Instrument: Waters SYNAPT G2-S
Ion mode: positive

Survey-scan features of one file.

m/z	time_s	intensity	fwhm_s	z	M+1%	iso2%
433.331	231	3.9e3	194	-	-	-
857.598	231	2.7e3	139	-	-	-
609.281	231	2.7e3	328	-	-	-
472.321	231	2.7e3	356	-	-	-
1145.756	231	2.5e3	61	-	-	-
1013.675	231	2.5e3	84	-	-	-
1057.703	231	2.5e3	67	-	-	-
965.717	231	2.4e3	102	-	-	-
327.229	231	2.2e3	299	-	-	-
350.304	231	2.2e3	32	-	-	-
277.216	231	2.1e3	43	-	-	-
925.624	231	2.0e3	17	-	-	-
557.412	236	1.1e4	248	1	28	-
483.372	236	6.1e3	168	-	-	-
584.928	236	5.4e3	130	2	79	-
1096.793	236	3.9e3	197	1	63	-
491.373	236	3.4e3	187	-	-	-
651.469	236	3.3e3	99	-	-	-
465.340	236	3.2e3	296	-	-	-
548.727	236	2.6e3	125	-	-	-
534.387	236	2.6e3	58	-	-	-
672.981	236	2.6e3	122	-	-	-
696.437	236	2.5e3	306	-	-	-
493.349	236	2.5e3	93	-	-	-
229.086	236	2.5e3	744	-	-	-
504.873	236	2.4e3	70	-	-	-
452.850	236	2.4e3	93	-	-	-
509.325	236	2.2e3	137	-	-	-
460.276	236	2.0e3	101	-	-	-
770.048	239	1.5e4	166	-	-	-
772.613	239	8.3e3	162	1	46	-
496.876	239	5.8e3	133	2	69	-
513.385	239	5.4e3	125	2	58	-
580.428	239	3.9e3	344	-	-	-
788.609	239	3.8e3	270	-	-	-
744.582	239	3.2e3	277	-	-	-
475.365	239	3.2e3	187	-	-	-
604.410	239	3.0e3	186	-	-	-
652.411	239	2.9e3	373	-	-	-
293.174	239	2.8e3	268	-	-	-
